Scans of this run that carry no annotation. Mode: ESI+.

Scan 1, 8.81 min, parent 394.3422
**+++ (>50%)** 322.264
**++ (10-50%)** 148.923 / 166.169 / 169.031 / 221.915 / 226.066 / 234.969 / 247.040 / 254.102 / 281.161 / 351.249 / 355.176 / 376.153 / 392.164 / 392.215

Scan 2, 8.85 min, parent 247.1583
**+++ (>50%)** 124.090
**++ (10-50%)** 230.149 / 247.162
**+ (<10%)** 125.088 / 164.080 / 206.142

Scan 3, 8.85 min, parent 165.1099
**+++ (>50%)** 124.086 / 165.107
**+ (<10%)** 126.840

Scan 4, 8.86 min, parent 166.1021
**+++ (>50%)** 124.087
**++ (10-50%)** 120.086 / 124.050 / 125.065 / 125.092 / 149.072 / 150.095
**+ (<10%)** 148.083 / 151.010

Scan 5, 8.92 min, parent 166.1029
**+++ (>50%)** 124.083
**++ (10-50%)** 99.054 / 126.057 / 139.089 / 148.144
**+ (<10%)** 151.003

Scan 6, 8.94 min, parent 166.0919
**+++ (>50%)** 124.085
**++ (10-50%)** 83.063 / 84.042 / 125.082 / 126.094
**+ (<10%)** 148.082

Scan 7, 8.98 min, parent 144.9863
**+++ (>50%)** 121.966 / 144.983
**++ (10-50%)** 104.046 / 131.959
**+ (<10%)** 103.052 / 122.970

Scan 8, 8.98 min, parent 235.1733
**+++ (>50%)** 86.097
**++ (10-50%)** 87.102 / 173.018 / 194.132 / 208.033

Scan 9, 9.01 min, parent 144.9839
**+++ (>50%)** 121.964
**++ (10-50%)** 103.957 / 104.049 / 129.029 / 131.963

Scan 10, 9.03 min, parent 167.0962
**+++ (>50%)** 124.089 / 167.099
**++ (10-50%)** 121.073 / 125.078 / 126.063 / 151.014
**+ (<10%)** 85.041

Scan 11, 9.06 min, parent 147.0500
**+++ (>50%)** 104.046 / 123.963
**++ (10-50%)** 88.018 / 105.046 / 130.023 / 147.051

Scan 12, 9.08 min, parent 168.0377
**+++ (>50%)** 168.036
**++ (10-50%)** 82.942 / 125.064 / 125.088 / 126.098 / 151.012 / 152.002

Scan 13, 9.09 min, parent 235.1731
**+++ (>50%)** 86.094
**++ (10-50%)** 200.193

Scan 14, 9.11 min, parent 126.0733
**+++ (>50%)** 85.081

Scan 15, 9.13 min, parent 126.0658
**+++ (>50%)** 125.085 / 126.067
**+ (<10%)** 125.041 / 126.025

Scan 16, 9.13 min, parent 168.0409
**+++ (>50%)** 168.040
**++ (10-50%)** 82.020 / 151.011 / 152.008
**+ (<10%)** 162.099

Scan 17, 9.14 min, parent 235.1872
**+++ (>50%)** 86.094
**++ (10-50%)** 191.019

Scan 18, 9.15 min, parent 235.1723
**+++ (>50%)** 86.098 / 169.031 / 191.023
**++ (10-50%)** 148.019 / 150.135 / 188.084 / 207.117

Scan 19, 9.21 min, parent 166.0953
**+++ (>50%)** 166.097
**++ (10-50%)** 124.086
**+ (<10%)** 123.094 / 124.997 / 126.089 / 148.083 / 149.092

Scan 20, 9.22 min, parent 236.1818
**+++ (>50%)** 236.182
**++ (10-50%)** 86.098 / 138.036 / 191.017 / 193.111

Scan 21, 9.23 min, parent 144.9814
**+++ (>50%)** 121.965 / 144.978
**++ (10-50%)** 104.046 / 131.960
**+ (<10%)** 102.070 / 103.051

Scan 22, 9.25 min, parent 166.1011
**+++ (>50%)** 166.098
**++ (10-50%)** 124.086
**+ (<10%)** 124.849 / 148.087

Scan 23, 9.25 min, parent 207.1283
**+++ (>50%)** 207.125
**++ (10-50%)** 165.113 / 166.096
**+ (<10%)** 124.089 / 147.050 / 189.115 / 190.086

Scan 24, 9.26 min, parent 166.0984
**+++ (>50%)** 166.097
**++ (10-50%)** 124.084
**+ (<10%)** 120.081 / 125.066 / 125.091

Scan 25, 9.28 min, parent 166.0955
**+++ (>50%)** 166.098
**++ (10-50%)** 124.088
**+ (<10%)** 84.046 / 149.087 / 151.013 / 163.128

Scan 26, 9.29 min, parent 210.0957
**+++ (>50%)** 168.074
**++ (10-50%)** 150.065 / 151.013
**+ (<10%)** 168.169

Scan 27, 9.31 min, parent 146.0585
**+++ (>50%)** 121.964 / 123.964
**++ (10-50%)** 104.045 / 122.965 / 129.026 / 131.963 / 146.060
**+ (<10%)** 103.956 / 130.027 / 133.953

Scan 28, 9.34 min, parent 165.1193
**+++ (>50%)** 124.087
**++ (10-50%)** 148.073
**+ (<10%)** 120.079 / 126.069

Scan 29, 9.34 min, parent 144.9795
**+++ (>50%)** 104.046 / 121.967 / 144.981
**++ (10-50%)** 102.075
**+ (<10%)** 103.954 / 122.958

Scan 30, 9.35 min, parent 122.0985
**+++ (>50%)** 103.956 / 105.075

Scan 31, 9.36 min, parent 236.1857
**+++ (>50%)** 86.097 / 191.013 / 236.183
**++ (10-50%)** 107.966 / 133.100 / 168.045 / 169.027 / 177.984

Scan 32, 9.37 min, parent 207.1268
**+++ (>50%)** 207.124
**++ (10-50%)** 165.113 / 166.095
**+ (<10%)** 84.059 / 148.094 / 164.087 / 167.097 / 190.100

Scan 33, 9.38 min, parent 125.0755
**+++ (>50%)** 83.062 / 97.075

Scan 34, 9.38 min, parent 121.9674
**+++ (>50%)** 121.969
**++ (10-50%)** 120.989 / 122.069 / 122.098

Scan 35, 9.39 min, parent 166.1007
**+++ (>50%)** 124.087
**++ (10-50%)** 125.066 / 151.011

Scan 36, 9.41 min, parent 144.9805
**+++ (>50%)** 121.966 / 144.983
**++ (10-50%)** 104.044
**+ (<10%)** 85.038 / 103.954 / 131.958 / 132.959

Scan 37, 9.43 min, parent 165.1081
**+++ (>50%)** 124.085
**++ (10-50%)** 80.943 / 125.072 / 137.081 / 138.103 / 148.091

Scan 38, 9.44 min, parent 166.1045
**+++ (>50%)** 124.086
**++ (10-50%)** 85.038 / 125.092

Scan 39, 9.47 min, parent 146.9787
**+++ (>50%)** 104.043 / 123.963 / 146.980
**++ (10-50%)** 105.002 / 105.954 / 130.028

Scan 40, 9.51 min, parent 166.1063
**+++ (>50%)** 124.088
**++ (10-50%)** 125.083 / 149.072

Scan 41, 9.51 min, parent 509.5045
**+++ (>50%)** 254.246 / 271.280 / 283.281 / 509.499
**++ (10-50%)** 168.034 / 226.209 / 238.821 / 249.965 / 253.255 / 281.289 / 282.277 / 338.877 / 417.339 / 452.162 / 489.786
**+ (<10%)** 226.239 / 272.099 / 507.052

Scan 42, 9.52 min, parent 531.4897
**+++ (>50%)** 531.491
**++ (10-50%)** 181.082 / 192.897 / 196.950 / 255.129 / 263.126 / 293.041 / 338.953
**+ (<10%)** 219.026 / 307.098 / 330.207 / 334.821 / 465.429 / 471.185 / 529.359

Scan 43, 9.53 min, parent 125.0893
**+++ (>50%)** 124.087
**++ (10-50%)** 125.085

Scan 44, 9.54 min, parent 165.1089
**+++ (>50%)** 124.089 / 125.079 / 165.110
**++ (10-50%)** 108.043
**+ (<10%)** 124.141

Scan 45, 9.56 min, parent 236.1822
**+++ (>50%)** 236.182
**++ (10-50%)** 105.005 / 179.055 / 190.020 / 191.009

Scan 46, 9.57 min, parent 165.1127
**+++ (>50%)** 124.086 / 165.111
**++ (10-50%)** 125.069
**+ (<10%)** 147.066

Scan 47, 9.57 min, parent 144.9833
**+++ (>50%)** 121.965 / 144.981
**++ (10-50%)** 103.956 / 104.045
**+ (<10%)** 85.038 / 103.047 / 122.966

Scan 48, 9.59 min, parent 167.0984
**+++ (>50%)** 82.946 / 124.083 / 151.005
**++ (10-50%)** 139.118 / 152.864

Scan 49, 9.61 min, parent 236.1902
**+++ (>50%)** 168.044 / 216.993
**++ (10-50%)** 191.015

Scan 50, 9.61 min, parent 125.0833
**+++ (>50%)** 124.086
**++ (10-50%)** 125.084
**+ (<10%)** 124.036

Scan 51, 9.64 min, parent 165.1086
**+++ (>50%)** 124.087 / 165.112
**++ (10-50%)** 125.088

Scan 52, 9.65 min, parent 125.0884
**+++ (>50%)** 124.086
**++ (10-50%)** 125.086
**+ (<10%)** 124.049 / 124.111 / 125.109

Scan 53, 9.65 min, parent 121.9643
**+++ (>50%)** 122.094
**+ (<10%)** 121.962

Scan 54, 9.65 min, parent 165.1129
**+++ (>50%)** 124.085 / 165.111
**++ (10-50%)** 125.075

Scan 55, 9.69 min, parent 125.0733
**+++ (>50%)** 111.036

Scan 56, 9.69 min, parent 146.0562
**+++ (>50%)** 121.967 / 123.964
**++ (10-50%)** 105.052 / 118.981 / 129.028
**+ (<10%)** 105.956 / 122.967 / 131.957

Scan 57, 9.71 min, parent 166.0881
**+++ (>50%)** 124.083 / 125.067
**++ (10-50%)** 125.085

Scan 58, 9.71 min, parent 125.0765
**+++ (>50%)** 124.086
**++ (10-50%)** 125.083
**+ (<10%)** 124.038 / 124.125

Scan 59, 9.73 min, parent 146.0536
**+++ (>50%)** 121.966
**++ (10-50%)** 104.042 / 123.965
**+ (<10%)** 103.958 / 105.956 / 130.027 / 131.959

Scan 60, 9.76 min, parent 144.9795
**+++ (>50%)** 121.966
**++ (10-50%)** 103.953
**+ (<10%)** 125.233

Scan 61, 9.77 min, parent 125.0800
**+++ (>50%)** 124.086
**++ (10-50%)** 125.081
**+ (<10%)** 124.038

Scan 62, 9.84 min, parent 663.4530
**+++ (>50%)** 327.078 / 383.142 / 439.200 / 495.271 / 551.332 / 663.455
**++ (10-50%)** 328.081 / 384.138 / 440.196 / 441.205 / 496.275 / 497.271 / 498.253 / 552.339 / 607.401 / 608.393
**+ (<10%)** 307.101 / 553.325

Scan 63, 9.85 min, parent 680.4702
**+++ (>50%)** 663.451 / 664.455
**++ (10-50%)** 251.044 / 328.081 / 383.141 / 384.139 / 439.207 / 495.265 / 551.328 / 552.317 / 607.377 / 608.381 / 665.447
**+ (<10%)** 171.028 / 179.075 / 233.181 / 327.072 / 609.382

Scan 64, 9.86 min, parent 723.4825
**+++ (>50%)** 685.430
**++ (10-50%)** 383.144 / 439.195 / 495.268 / 551.322 / 663.452 / 664.455 / 686.436
**+ (<10%)** 117.092 / 166.125 / 233.174 / 327.086 / 440.208 / 496.254 / 552.320 / 607.388 / 608.403 / 721.513

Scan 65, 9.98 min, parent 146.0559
**+++ (>50%)** 121.968 / 123.965
**++ (10-50%)** 103.954 / 104.046 / 146.059
**+ (<10%)** 105.951 / 122.970

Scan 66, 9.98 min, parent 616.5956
**+++ (>50%)** 193.993 / 231.002 / 285.942 / 294.979 / 445.999 / 597.553 / 597.738 / 615.086
**++ (10-50%)** 447.202 / 531.951 / 605.268 / 606.605 / 614.232 / 614.807

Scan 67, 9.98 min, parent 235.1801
**+++ (>50%)** 235.183
**++ (10-50%)** 86.094 / 168.037 / 169.043 / 176.059

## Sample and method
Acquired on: maXis
Run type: blank
Title: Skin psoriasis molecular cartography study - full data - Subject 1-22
